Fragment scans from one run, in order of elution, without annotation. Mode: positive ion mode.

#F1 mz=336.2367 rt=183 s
84.0859  16, 86.1015  14, 107.0538  23, 110.0754  24, 114.0946  17, 136.0802  24, 147.0486  14, 175.1249  11, 206.1215  100, 234.1272  16, 279.1379  19, 290.2271  20, 319.2048  25, 334.2140  30

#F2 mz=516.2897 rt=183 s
86.1026  15, 101.0761  7, 142.1260  7, 143.1228  7, 173.1315  9, 175.1223  17, 187.1472  100, 188.1500  15, 201.1271  10, 215.1416  11, 229.0968  11, 344.1214  15, 375.2365  11, 474.3044  13

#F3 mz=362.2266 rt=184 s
85.0335  67, 95.0901  73, 109.1056  28, 137.0999  73, 139.0793  37, 144.1056  23, 155.1108  27, 165.0950  100, 166.0972  11, 183.1059  24, 201.1167  12, 229.1107  9, 239.1310  84, 240.1337  11

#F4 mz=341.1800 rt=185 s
86.1006  26, 108.0488  100, 109.0534  7, 110.0760  13, 122.0636  34, 126.0591  61, 130.0906  7, 138.0593  39, 162.0593  8, 166.0539  98, 170.1224  13, 251.1404  20, 297.1472  82, 298.1508  9

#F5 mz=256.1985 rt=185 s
81.0745  4, 96.0852  10, 108.0852  4, 110.1007  6, 124.1171  4, 132.0498  5, 220.1729  55, 221.1748  7, 238.1830  100, 239.1862  13

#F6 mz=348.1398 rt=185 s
70.0706  8, 72.0853  9, 86.1013  20, 105.0605  13, 120.0849  13, 129.1044  11, 132.0490  63, 155.0858  8, 211.0888  12, 244.1094  45, 248.1409  15, 329.1131  12, 330.1212  100, 331.1245  12

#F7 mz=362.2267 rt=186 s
85.0337  67, 95.0904  70, 109.1054  28, 137.1003  73, 139.0792  29, 144.1062  26, 155.1107  27, 165.0950  100, 166.0981  9, 183.1052  22, 201.1157  10, 229.1100  9, 239.1310  85, 240.1329  9

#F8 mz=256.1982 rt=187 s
81.0760  6, 84.0859  11, 86.1016  5, 91.0583  5, 93.0741  7, 110.0768  8, 120.0849  7, 122.1012  8, 192.1746  6, 220.1732  51, 225.0567  12, 234.9523  7, 238.1839  100, 239.1838  8

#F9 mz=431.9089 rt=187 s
86.1013  69, 134.0636  53, 136.0793  32, 177.1065  59, 179.0853  30, 180.0695  38, 195.0801  68, 221.0954  85, 239.1051  35, 257.1154  52, 267.1003  37, 289.1418  100, 342.1686  46, 374.1955  47

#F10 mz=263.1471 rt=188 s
70.0718  7, 84.0864  4, 103.0589  13, 116.0755  23, 120.0851  100, 121.0882  7, 234.1260  8

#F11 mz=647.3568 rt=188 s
177.0596  24, 177.1048  32, 180.0713  18, 195.0792  35, 213.1274  27, 221.0970  43, 245.1534  19, 257.1159  38, 267.0985  34, 272.1653  28, 289.1417  100, 317.1377  45, 342.1699  70, 374.1956  76

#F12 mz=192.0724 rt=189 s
118.0693  5, 128.0533  54, 129.0541  4, 132.0475  12, 146.0636  100, 147.0669  7

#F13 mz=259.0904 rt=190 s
84.0865  11, 103.0588  12, 116.0753  15, 120.0847  76, 146.0648  13, 158.0741  17, 170.0745  35, 188.0850  100, 189.0889  11, 214.0639  89, 215.0625  19, 216.0771  17, 232.0746  98, 233.0796  10

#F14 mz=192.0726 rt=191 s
118.0695  5, 128.0534  54, 129.0533  4, 132.0484  19, 146.0639  100, 147.0674  6

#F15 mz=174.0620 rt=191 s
91.0589  7, 104.0545  10, 105.0485  5, 118.0695  10, 128.0536  100, 129.0528  14, 132.0485  41, 146.0638  98

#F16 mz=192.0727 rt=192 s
118.0694  5, 128.0536  53, 129.0539  4, 132.0485  19, 146.0641  100, 147.0673  6

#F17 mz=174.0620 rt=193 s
91.0598  4, 104.0541  6, 117.0606  4, 118.0685  11, 128.0533  100, 129.0541  8, 132.0478  31, 146.0637  60, 147.0672  5

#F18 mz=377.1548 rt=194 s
172.0903  18, 200.0850  6, 216.0794  11, 243.0908  100, 244.0936  15, 359.1367  4

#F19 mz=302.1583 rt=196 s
114.0589  6, 116.0760  7, 130.0697  11, 132.0850  28, 142.0687  5, 144.0852  9, 159.0954  100, 160.0970  7, 170.0632  13, 186.1062  6, 231.1230  8, 285.1255  4

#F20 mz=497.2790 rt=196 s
112.1168  5, 155.1217  8, 225.0947  4, 421.2134  7, 452.2571  7, 466.2712  24, 467.2747  7, 478.2711  10, 495.2975  100

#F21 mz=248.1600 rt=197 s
84.0857  12, 91.0592  6, 107.0538  13, 112.1166  23, 113.0750  14, 119.0529  7, 120.0612  8, 131.0536  10, 155.1220  63, 179.0887  6, 182.0767  8, 210.0710  14, 225.0944  100, 226.0980  12

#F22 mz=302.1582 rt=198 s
84.0857  5, 114.0595  5, 116.0745  6, 130.0690  13, 132.0853  39, 142.0693  7, 144.0846  8, 159.0961  100, 160.0976  8, 170.0637  15, 231.1227  4, 285.1275  4

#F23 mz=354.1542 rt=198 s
130.0695  81, 134.0642  37, 150.0585  100, 152.0742  99, 159.0962  24, 163.0903  41, 207.0792  24, 225.0897  43, 249.1054  32, 267.1139  23, 275.1208  24, 279.0904  28, 281.1305  35, 293.1312  24

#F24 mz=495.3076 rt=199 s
100.0806  12, 112.1168  25, 129.1432  15, 155.1223  37, 225.0949  26, 253.0894  12, 350.1780  18, 421.2154  38, 422.2177  12, 452.2573  31, 466.2728  100, 467.2762  35, 478.2733  44, 479.2764  16

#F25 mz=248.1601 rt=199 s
84.0862  12, 91.0592  8, 107.0539  12, 112.1169  21, 113.0756  13, 119.0537  8, 120.0616  10, 131.0539  12, 155.1223  61, 179.0893  7, 182.0763  8, 210.0712  15, 225.0947  100, 226.0977  15

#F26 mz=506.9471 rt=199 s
134.0644  29, 136.0796  28, 151.0909  25, 177.1057  42, 180.0692  23, 195.0804  51, 221.0957  57, 245.1541  26, 257.1175  39, 267.1010  29, 289.1426  100, 317.1380  29, 342.1690  58, 374.1949  55

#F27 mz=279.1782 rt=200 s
69.0774  7, 86.1017  100, 110.0752  6, 120.0853  67, 121.0855  8, 130.0681  7, 132.0852  6, 159.0961  10, 163.0807  13, 166.0910  12, 167.0878  6, 167.1101  10, 170.0631  11, 191.0725  34

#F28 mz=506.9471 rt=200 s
134.0639  36, 136.0803  30, 151.0903  29, 177.1058  47, 180.0695  32, 195.0800  46, 221.0953  64, 245.1509  27, 257.1168  33, 267.1010  36, 289.1423  100, 317.1364  30, 342.1686  63, 374.1942  51

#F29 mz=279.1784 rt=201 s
84.0851  7, 86.1021  100, 87.1059  7, 103.0605  8, 107.0532  9, 110.0732  8, 120.0856  70, 130.0697  13, 142.0773  6, 163.0792  20, 166.0883  12, 191.0737  59, 193.0481  17, 277.1924  7

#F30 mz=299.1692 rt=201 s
84.0491  4, 103.0595  17, 116.0752  8, 120.0852  100, 121.0871  8, 130.0703  6, 132.0840  6, 158.0970  7, 159.0958  13, 175.1219  12, 186.0966  9, 231.1180  9

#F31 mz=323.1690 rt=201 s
84.0866  7, 96.0852  6, 110.0741  9, 120.0844  6, 124.0803  100, 125.0814  6, 136.0784  16, 137.0646  7, 164.0749  11, 164.1119  16, 165.0609  7, 182.0861  8, 246.1165  7, 287.0204  8

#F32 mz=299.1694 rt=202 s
84.0498  6, 86.1018  4, 103.0588  13, 120.0849  100, 121.0878  9, 132.0847  6, 142.1269  4, 158.0959  8, 159.0961  13, 175.1230  10, 186.0951  6, 231.1173  7

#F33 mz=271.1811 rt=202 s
84.0858  15, 107.0536  100, 112.1166  40, 113.0759  14, 121.0686  10, 135.0481  14, 148.0558  10, 150.0716  57, 151.0775  10, 155.1217  54, 163.0791  23, 165.0947  25, 191.0739  49, 206.1205  14

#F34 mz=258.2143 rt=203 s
81.0759  5, 222.1883  43, 223.1898  4, 240.1987  100, 241.2014  10

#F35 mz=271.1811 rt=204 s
84.0862  15, 107.0537  100, 112.1168  38, 113.0746  9, 129.1428  6, 135.0480  17, 148.0564  7, 150.0715  42, 151.0780  8, 155.1221  49, 163.0798  19, 165.0946  18, 191.0741  35, 206.1210  12

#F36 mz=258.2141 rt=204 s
95.0906  6, 222.1887  38, 223.1909  5, 240.1987  100, 241.2014  10

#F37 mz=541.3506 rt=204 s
112.1169  12, 129.1430  22, 151.0803  10, 155.1226  8, 191.0737  100, 192.0766  14, 248.1313  19, 303.1729  8, 319.2066  11, 360.2300  8, 362.2461  10, 377.2564  52, 378.2609  12, 464.2531  32

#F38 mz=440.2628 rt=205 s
72.0865  6, 86.1012  7, 119.0529  6, 147.0483  63, 148.0515  6, 206.1212  100, 207.1242  12, 223.1475  9, 277.1943  31, 294.2214  49, 295.2255  9, 423.2296  10, 437.2372  8, 438.2405  6

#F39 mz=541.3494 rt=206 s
112.1172  15, 129.1433  22, 187.1479  13, 191.0737  100, 192.0779  13, 206.1212  18, 248.1325  18, 265.1567  19, 279.1736  14, 295.1690  19, 313.1794  16, 331.1896  12, 377.2573  46, 464.2539  27

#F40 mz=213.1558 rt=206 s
79.0592  22, 83.0545  5, 91.0597  11, 93.0742  27, 95.0536  4, 105.0484  5, 105.0757  7, 107.0901  23, 133.1058  15, 135.1211  100, 136.1249  12, 149.1369  10

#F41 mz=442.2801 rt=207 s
72.0866  5, 107.0539  12, 149.0639  5, 205.1373  19, 206.1214  100, 207.1246  14, 220.1369  7, 223.1477  5, 276.2105  13, 277.1951  17, 294.2210  12, 425.2467  9

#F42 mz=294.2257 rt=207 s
72.0863  8, 103.0609  4, 107.0536  32, 110.0759  6, 120.0851  8, 149.0646  7, 163.0911  9, 181.1007  26, 182.1035  6, 205.0214  5, 206.1210  100, 207.1252  13, 223.0317  7, 277.1952  17

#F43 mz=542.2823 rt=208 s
187.1480  38, 191.0745  100, 200.0962  35, 218.1069  52, 265.1565  81, 279.1364  34, 279.1735  68, 293.1527  32, 295.1682  68, 313.1785  73, 331.1898  35, 377.2575  43, 458.2311  50, 464.2542  31

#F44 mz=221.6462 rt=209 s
107.0538  100, 108.0565  6, 121.0692  5, 134.0641  4, 144.0484  6, 162.0592  33, 206.1213  22

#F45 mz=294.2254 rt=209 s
72.0864  9, 84.0878  7, 107.0537  40, 110.0753  7, 120.0849  8, 149.0634  14, 163.0911  45, 181.1010  73, 182.1057  5, 206.1214  100, 207.1245  14, 223.0298  5, 241.0387  7, 277.1956  10

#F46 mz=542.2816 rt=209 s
86.1012  41, 187.1478  62, 191.0736  93, 200.0959  45, 218.1061  54, 236.1159  51, 265.1574  98, 279.1373  42, 279.1732  100, 293.1509  37, 295.1680  80, 313.1783  78, 377.2576  38, 458.2302  57

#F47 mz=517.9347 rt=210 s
86.1015  21, 130.0694  37, 159.0956  100, 177.1059  26, 180.0689  22, 195.0799  39, 221.0950  49, 257.1160  37, 267.1009  24, 289.1420  89, 317.1358  25, 342.1683  49, 374.1948  52, 392.2041  35

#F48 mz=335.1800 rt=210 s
70.0712  65, 86.1010  41, 112.0914  59, 119.0524  15, 120.0856  19, 133.1081  13, 147.0483  40, 160.1142  26, 162.0592  20, 175.0430  94, 178.1270  41, 197.1304  13, 207.0692  100, 248.0680  16

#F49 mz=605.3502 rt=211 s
116.0747  44, 229.1578  77, 236.1156  46, 265.1584  52, 279.1364  51, 293.1519  53, 295.1680  94, 313.1783  100, 323.1628  88, 331.1884  72, 341.1718  86, 359.1841  52, 406.2347  42, 436.2470  52

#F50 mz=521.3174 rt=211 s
130.0694  39, 134.0647  27, 136.0802  49, 159.0962  100, 160.0995  28, 177.1061  33, 195.0801  46, 221.0956  42, 257.1170  32, 267.0998  25, 289.1418  86, 342.1690  43, 374.1944  42, 442.2725  26

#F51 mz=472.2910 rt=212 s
137.0637  23, 205.1370  16, 206.1209  96, 207.1244  14, 235.1471  18, 236.1313  100, 237.1344  16, 276.2099  12, 277.1945  17, 294.2202  12, 306.2202  15, 307.2049  17, 324.2306  12, 455.2555  18

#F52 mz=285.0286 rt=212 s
92.0542  57, 108.0488  100, 109.0516  5, 110.0650  8, 120.0600  5, 130.0217  8, 156.0152  92, 157.0181  6

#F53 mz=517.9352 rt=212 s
86.1004  22, 130.0692  39, 159.0957  100, 177.1069  32, 180.0680  20, 195.0786  32, 221.0945  38, 257.1158  40, 267.0994  28, 289.1412  65, 317.1364  25, 342.1680  48, 374.1924  42, 392.2064  37

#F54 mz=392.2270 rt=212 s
86.0654  5, 86.1014  23, 88.0808  11, 98.1009  77, 120.0849  23, 132.0854  5, 155.1220  19, 166.0908  8, 171.1530  33, 172.1561  7, 181.1383  6, 199.1473  100, 200.1505  10, 319.1743  26

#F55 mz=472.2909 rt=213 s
107.0536  10, 137.0637  24, 205.1372  16, 206.1213  96, 207.1243  14, 235.1475  19, 236.1315  100, 237.1348  16, 276.2101  11, 277.1949  17, 294.2210  12, 306.2204  13, 307.2052  16, 455.2569  17

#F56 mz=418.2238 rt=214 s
130.0694  35, 132.0850  40, 132.1050  8, 134.0642  8, 142.0692  9, 151.0912  9, 159.0959  100, 160.0992  14, 170.0635  46, 177.1057  13, 195.0790  12, 221.0950  13, 257.1135  8, 289.1421  19

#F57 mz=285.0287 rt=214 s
92.0544  81, 108.0487  100, 109.0528  6, 110.0640  8, 120.0590  4, 130.0203  8, 152.0203  4, 156.0154  97, 157.0180  6

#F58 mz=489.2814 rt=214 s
72.0863  42, 86.1018  97, 104.0581  55, 118.0901  45, 128.1117  48, 143.1219  45, 147.1171  73, 173.1327  100, 201.1269  56, 231.1738  72, 260.2005  69, 272.1634  38, 330.1142  35, 348.1235  47

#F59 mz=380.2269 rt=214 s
70.0719  9, 86.1014  45, 101.0752  8, 120.0856  23, 142.1266  18, 143.1247  8, 166.0909  18, 187.1479  100, 188.1501  11, 253.1686  8, 267.1375  8, 289.2058  14, 290.2082  17, 378.2229  8

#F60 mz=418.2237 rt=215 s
86.1015  11, 130.0691  35, 132.0847  42, 132.1067  14, 134.0642  11, 136.0797  11, 142.0693  10, 159.0957  100, 160.0987  14, 170.0642  48, 177.1047  16, 195.0798  17, 221.0955  15, 289.1419  16

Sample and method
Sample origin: Mus musculus
Instrument: impact
Study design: Fecal metabolomics of mice infected with Trypanosoma cruzi (Chagas disease model) compared with uninfected mice. Feces were collected repeatedly from before infection up to 90 days post-infection.
Health: healthy
Method: LC-MS C18 positive ESI, maXis Impact
Treatment: uninfected control
Time: day 0 post-infection
Infection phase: pre
Latitude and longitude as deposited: 32.84 N, 117.26 W
Extract: 50% methanol
Material: feces
Keywords: Chagas, fecal, Trypanosoma cruzi
MassIVE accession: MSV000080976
